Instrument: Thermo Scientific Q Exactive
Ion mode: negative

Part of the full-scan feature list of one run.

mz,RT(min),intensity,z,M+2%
140.962,8.41,1.6e5,-,-
164.003,8.44,1.2e5,-,-
141.070,8.45,1.7e5,-,-
140.962,8.49,1.8e5,-,-
137.036,8.50,1.8e5,-,-
160.061,8.52,6.8e5,1,-
152.996,8.52,1.3e5,-,-
125.900,8.52,1.2e5,-,-
125.900,8.54,1.4e5,-,-
141.069,8.55,1.7e5,-,-
130.051,8.56,5.9e5,-,-
215.103,8.58,1.8e5,1,-
100.004,8.60,3.1e5,-,-
74.024,8.60,2.2e5,-,-
143.021,8.60,2.1e5,-,-
285.085,8.61,2.0e5,-,-
72.009,8.62,2.9e5,-,-
125.900,8.62,1.8e5,-,-
138.020,8.64,3.1e5,1,-
225.064,8.64,1.5e5,-,-
92.975,8.66,5.5e5,-,-
127.001,8.66,2.5e5,-,-
116.051,8.67,2.8e5,-,-
158.061,8.67,4.3e5,-,-
141.072,8.70,1.6e5,-,-
88.004,8.72,2.2e5,-,-
204.064,8.72,1.9e5,-,-
72.009,8.72,2.9e5,-,-
246.074,8.73,8.0e5,-,-
223.020,8.73,2.5e5,-,-
165.069,8.73,2.2e5,-,-
340.033,8.73,1.7e5,-,-
125.900,8.73,1.9e5,-,-
283.029,8.73,1.2e5,-,-
222.030,8.74,1.2e5,-,-
232.975,8.74,1.2e5,-,-
162.839,8.74,3.2e5,-,-
187.861,8.74,1.5e5,-,-
260.059,8.74,1.4e5,-,-
195.811,8.74,1.2e5,-,-
160.842,8.75,2.7e5,-,-
148.063,8.75,1.9e5,-,-
197.808,8.75,1.5e5,-,-
164.005,8.76,4.4e5,1,-
98.967,8.76,3.1e5,-,-
140.964,8.76,1.9e5,-,-
144.045,8.76,1.2e5,-,-
306.083,8.76,2.4e5,-,-
236.992,8.76,1.6e5,-,-
248.054,8.76,1.2e5,-,-
72.009,8.78,3.0e5,-,-
234.975,8.78,2.3e5,-,-
123.902,8.79,6.3e5,-,-
164.140,8.79,4.1e5,-,-
141.071,8.79,1.8e5,-,-
125.900,8.79,2.1e5,-,-
164.003,8.80,3.9e5,-,-
140.962,8.80,1.7e5,-,-
103.040,8.80,4.6e5,-,-
132.868,8.80,3.8e5,-,-
236.971,8.81,1.2e5,-,-
87.045,8.82,3.9e5,-,-
344.098,8.83,1.2e5,-,-
134.865,8.83,2.2e5,-,-
213.012,8.84,2.6e5,-,-
160.842,8.87,6.9e5,-,-
162.839,8.87,6.8e5,-,-
87.009,8.87,5.5e5,-,-
527.133,8.87,3.5e5,-,-
188.075,8.87,2.6e5,-,-
125.900,8.87,2.3e5,-,-
395.002,8.87,1.8e5,-,-
215.103,8.87,1.6e5,-,-
92.928,8.87,1.4e5,-,-
261.028,8.87,1.4e5,-,-
295.050,8.87,1.3e5,-,-
185.994,8.87,1.2e5,-,-
232.102,8.87,1.2e5,-,-
350.109,8.88,4.3e5,1,-
105.019,8.88,4.3e5,-,-
144.030,8.88,3.9e5,-,-
185.022,8.88,3.4e5,-,-
146.046,8.88,8.8e5,1,-
199.037,8.88,4.0e5,-,-
111.020,8.89,1.2e5,-,-
164.138,8.90,2.9e5,-,-
239.087,8.90,2.7e5,-,-
322.069,8.90,2.3e5,-,-
191.031,8.90,1.7e5,-,-
126.020,8.90,1.7e5,-,-
125.900,8.90,1.5e5,-,-
173.082,8.90,1.5e5,-,-
150.017,8.91,1.8e5,-,-
99.045,8.91,1.2e5,-,-
82.030,8.91,1.2e5,-,-
299.092,8.91,1.2e5,-,-
221.066,8.91,3.0e5,-,-
250.068,8.91,2.9e5,1,20
173.093,8.91,1.9e5,-,-
294.094,8.91,1.6e5,-,-
216.099,8.92,8.8e5,-,-
130.039,8.92,7.0e5,-,-
105.019,8.92,5.4e5,-,-
359.026,8.92,2.9e5,-,-
125.900,8.92,2.0e5,-,-
422.022,8.92,1.9e5,-,-
419.047,8.92,1.5e5,-,-
305.045,8.92,7.8e5,-,-
165.019,8.92,4.0e5,1,-
279.094,8.92,2.3e5,-,-
306.040,8.92,2.2e5,-,-
145.051,8.92,1.4e5,-,-
76.970,8.93,2.0e5,-,-
131.035,8.93,1.5e5,-,-
135.030,8.94,5.0e5,-,-
259.073,8.94,2.0e5,-,-
114.020,8.94,1.7e5,-,-
173.056,8.94,1.3e5,-,-
132.900,8.94,1.2e5,-,-
126.905,8.95,3.5e5,-,-
117.004,8.95,1.3e5,-,-
130.134,8.95,8.1e5,-,-
72.009,8.95,3.2e5,-,-
165.040,8.95,1.8e5,-,-
122.022,8.95,1.4e5,-,-
117.929,8.96,1.2e5,-,-
136.891,8.96,6.5e5,-,-
99.926,8.96,1.4e5,-,-
96.977,8.96,1.3e5,-,-
166.984,8.96,1.3e5,-,-
125.900,8.96,1.2e5,-,-
101.024,8.98,4.8e5,-,-
135.895,8.98,2.6e5,-,-
176.984,8.98,1.2e5,-,-
116.929,8.98,8.2e5,-,-
194.906,8.99,1.5e5,-,-
235.953,8.99,1.4e5,-,-
130.134,9.00,7.8e5,-,-
95.980,9.00,1.9e5,-,-
172.958,9.00,1.3e5,-,-
130.136,9.01,8.1e5,-,-
209.949,9.01,4.2e5,-,-
123.989,9.02,3.7e5,-,-
143.108,9.03,6.6e5,-,-
158.939,9.03,1.6e5,-,-
72.009,9.03,3.1e5,-,-
87.045,9.04,5.5e5,-,-
171.139,9.04,5.0e5,1,-
100.004,9.04,2.9e5,-,-
130.132,9.04,2.0e5,-,-
87.009,9.04,5.7e5,-,-
126.905,9.04,3.8e5,-,-
86.025,9.05,2.1e5,-,-
83.025,9.06,4.4e5,-,-
161.108,9.06,3.8e5,1,-
105.046,9.06,1.9e5,-,-
132.056,9.06,1.7e5,-,-
91.030,9.06,1.5e5,-,-
185.154,9.06,1.3e5,-,-
87.045,9.07,5.7e5,1,-
121.031,9.07,2.4e5,-,-
125.900,9.07,1.3e5,-,-
130.038,9.08,8.4e5,-,-
255.233,9.08,5.1e5,-,-
101.024,9.08,4.8e5,-,-
92.928,9.08,1.9e5,-,-
207.077,9.09,1.6e5,-,-
242.078,9.09,6.5e5,-,-
72.009,9.09,3.3e5,-,-
103.040,9.11,3.9e5,-,-
265.075,9.11,2.3e5,-,-
141.070,9.11,1.4e5,-,-
101.024,9.12,4.6e5,-,-
125.900,9.12,1.2e5,-,-
87.045,9.12,5.0e5,-,-
135.971,9.13,3.8e5,-,-
72.009,9.13,3.0e5,-,-
83.025,9.13,3.0e5,-,-
92.975,9.13,4.2e5,-,-
179.038,9.14,7.8e5,-,-
199.170,9.14,3.5e5,-,-
140.035,9.14,1.6e5,-,-
176.984,9.15,1.4e5,-,-
214.069,9.15,2.4e5,-,-
357.109,9.15,1.7e5,-,-
302.099,9.15,1.6e5,-,-
98.025,9.16,2.5e5,-,-
86.025,9.16,2.3e5,-,-
151.040,9.16,1.6e5,-,-
190.108,9.16,3.1e5,-,-
226.075,9.17,5.0e5,-,-
272.099,9.17,3.6e5,-,-
101.024,9.17,4.6e5,-,-
131.042,9.17,1.3e5,-,-
170.080,9.18,4.2e5,-,-
213.093,9.18,2.0e5,-,-
125.900,9.18,1.5e5,-,-
267.090,9.19,1.2e5,-,-
96.045,9.19,1.3e5,-,-
188.046,9.20,1.7e5,-,-
157.123,9.20,9.2e5,-,-
283.264,9.20,2.9e5,1,-
72.009,9.20,2.8e5,-,-
171.102,9.20,1.6e5,-,-
228.064,9.20,1.4e5,-,-
283.164,9.21,3.4e5,1,-
261.182,9.21,3.4e5,-,-
101.061,9.22,7.0e5,-,-
103.040,9.22,3.5e5,-,-
131.084,9.22,7.3e5,1,-
306.049,9.23,2.1e5,1,-
98.949,9.23,1.6e5,-,-
184.025,9.23,1.3e5,-,-
125.900,9.23,1.3e5,-,-
72.009,9.24,3.2e5,-,-
141.070,9.25,1.4e5,-,-
148.062,9.25,1.4e5,-,-
87.009,9.26,5.6e5,-,-
129.056,9.26,3.9e5,-,-
121.944,9.26,1.4e5,-,-
126.905,9.28,3.6e5,-,-
148.062,9.28,1.6e5,-,-
125.901,9.29,1.4e5,-,-
118.041,9.29,1.4e5,-,-
72.009,9.31,3.0e5,-,-
87.045,9.31,4.6e5,-,-
101.024,9.32,4.7e5,-,-
126.905,9.35,3.8e5,-,-
119.947,9.36,4.1e5,-,-
140.964,9.36,1.2e5,-,-
96.970,9.36,5.8e5,-,-
101.024,9.39,4.3e5,-,-
87.045,9.41,4.8e5,-,-
141.070,9.41,1.4e5,-,-
118.005,9.42,4.2e5,-,-
126.905,9.42,3.8e5,-,-
125.900,9.43,1.3e5,-,-
130.038,9.47,5.5e5,1,-
141.070,9.47,1.4e5,-,-
125.900,9.47,1.3e5,-,-
100.004,9.50,2.6e5,-,-
94.965,9.50,2.5e5,-,-
181.009,9.50,2.1e5,-,-
162.960,9.50,1.2e5,-,-
126.905,9.52,3.4e5,-,-
106.041,9.52,6.3e5,-,-
130.137,9.53,2.0e5,-,-
101.024,9.54,4.4e5,-,-
71.013,9.55,1.7e5,-,-
141.070,9.55,1.5e5,-,-
125.901,9.55,1.2e5,-,-
83.025,9.57,2.4e5,-,-
125.900,9.58,1.3e5,-,-
101.024,9.59,4.3e5,-,-
282.084,9.60,5.4e5,-,-
87.009,9.60,5.0e5,-,-
125.900,9.62,1.4e5,-,-
100.004,9.63,2.6e5,-,-
141.071,9.63,1.5e5,-,-
101.024,9.65,4.4e5,-,-
123.989,9.68,4.5e5,-,-
125.900,9.68,1.7e5,-,-
87.009,9.69,5.0e5,-,-
130.038,9.69,3.1e5,-,-
101.024,9.71,4.3e5,1,-
72.009,9.71,2.7e5,-,-
114.936,9.71,1.2e5,-,-
125.900,9.72,2.2e5,-,-
131.071,9.72,1.8e5,-,-
140.964,9.72,1.4e5,-,-
128.072,9.73,2.3e5,-,-
101.024,9.74,4.8e5,-,-
72.009,9.74,2.5e5,-,-
114.936,9.74,1.2e5,-,-
130.136,9.75,9.3e5,1,-
123.902,9.75,5.5e5,-,-
126.905,9.75,3.3e5,-,-
125.900,9.75,1.6e5,-,-
101.981,9.75,1.6e5,-,-
96.970,9.76,4.5e5,-,-
124.984,9.76,2.2e5,-,-
126.905,9.77,2.8e5,-,-
151.061,9.79,1.4e5,-,-
96.970,9.79,5.1e5,-,-
87.009,9.80,5.0e5,-,-
101.024,9.81,4.5e5,1,-
87.045,9.81,4.3e5,-,-
141.070,9.81,1.7e5,-,-
125.900,9.81,1.7e5,-,-
126.905,9.82,2.5e5,-,-
130.039,9.83,9.0e5,-,-
101.024,9.83,4.7e5,-,-
100.004,9.84,2.7e5,-,-
119.017,9.86,8.4e5,-,-
283.078,9.86,2.1e5,-,-
130.136,9.87,7.2e5,-,-
72.009,9.88,2.7e5,-,-
130.041,9.89,6.7e5,-,-
141.072,9.91,1.6e5,-,-
247.166,9.91,2.7e5,1,-
129.056,9.92,3.7e5,-,-
129.039,9.95,3.4e5,-,-
102.056,9.96,2.5e5,-,-
213.012,9.96,1.3e5,-,-
141.070,9.98,1.7e5,-,-
130.041,9.99,3.3e5,1,-
140.965,9.99,1.6e5,-,-
102.056,10.01,2.6e5,-,-
150.039,10.01,3.9e5,-,-
72.009,10.02,2.6e5,-,-
230.047,10.04,2.2e5,1,-
223.020,10.04,2.0e5,-,-
125.900,10.04,1.4e5,-,-
141.070,10.05,1.8e5,-,-
143.991,10.06,1.4e5,-,-
101.024,10.06,4.6e5,-,-
87.020,10.08,1.5e5,-,-
119.017,10.09,7.2e5,-,-
94.972,10.09,2.2e5,-,-
125.900,10.09,1.4e5,-,-
140.963,10.13,1.8e5,-,-
140.964,10.15,1.6e5,-,-
148.063,10.15,1.6e5,-,-
119.017,10.17,6.6e5,-,-
234.976,10.19,3.1e5,-,-
141.071,10.19,1.9e5,-,-
203.029,10.19,1.4e5,-,-
100.004,10.20,2.8e5,-,-
146.046,10.22,3.3e5,-,-
125.900,10.22,1.4e5,-,-
178.072,10.23,4.8e5,1,-
236.971,10.23,1.2e5,-,-
179.067,10.24,2.2e5,-,-
140.962,10.24,1.9e5,-,-
130.039,10.24,1.5e5,-,-
162.077,10.28,1.4e5,-,-
102.056,10.29,3.5e5,-,-
130.135,10.29,1.3e5,-,-
96.970,10.29,5.5e5,-,-
141.071,10.29,1.8e5,-,-
115.004,10.30,1.9e5,-,-
152.048,10.30,1.9e5,-,-
125.900,10.30,1.3e5,-,-
124.052,10.30,1.2e5,-,-
241.086,10.32,1.5e5,-,-
123.902,10.33,4.0e5,-,-
140.962,10.33,1.9e5,-,-
92.975,10.34,5.7e5,-,-
115.004,10.34,2.9e5,-,-
283.028,10.34,1.7e5,-,-
297.145,10.34,1.4e5,1,-
140.963,10.36,1.9e5,-,-
141.071,10.38,1.8e5,-,-
202.026,10.40,7.7e5,-,-
179.038,10.40,4.8e5,-,-
123.989,10.40,4.1e5,-,-
125.900,10.41,1.5e5,-,-
141.072,10.42,1.2e5,-,-
208.985,10.42,5.7e5,-,-
144.030,10.42,1.7e5,-,-
174.992,10.45,2.5e5,-,-
199.038,10.45,1.6e5,-,-
129.019,10.45,1.6e5,-,-
515.102,10.45,1.4e5,1,-
124.053,10.46,1.6e5,-,-
527.133,10.47,4.0e5,1,-
123.963,10.47,2.2e5,-,-
322.069,10.47,1.6e5,-,-
359.026,10.47,1.5e5,-,-
125.900,10.47,1.4e5,-,-
287.034,10.47,1.4e5,-,-
254.015,10.47,2.2e5,-,-
159.015,10.48,6.2e5,1,14
259.073,10.48,1.7e5,1,-
299.092,10.48,1.5e5,-,-
384.088,10.48,1.2e5,-,-
117.004,10.49,2.0e5,-,-
462.059,10.49,1.8e5,1,-
116.035,10.49,2.8e5,-,-
231.098,10.50,9.4e5,1,-
98.025,10.50,2.3e5,-,-
142.996,10.50,3.1e5,-,-
250.068,10.50,2.8e5,-,-
139.051,10.50,1.5e5,-,-
196.061,10.51,5.7e5,-,-
306.040,10.51,5.1e5,-,-
221.066,10.51,4.0e5,1,-
173.093,10.51,2.6e5,-,-
196.073,10.51,2.0e5,-,-
362.106,10.51,1.9e5,1,-
294.094,10.51,1.2e5,-,-
105.019,10.51,7.1e5,-,-
279.094,10.51,3.4e5,1,-
100.986,10.51,2.2e5,-,-
292.061,10.52,3.5e5,-,-
124.051,10.52,3.4e5,-,-
518.101,10.52,2.6e5,1,-
187.097,10.52,4.3e5,1,-
173.057,10.52,3.6e5,1,-
144.975,10.52,1.5e5,-,-
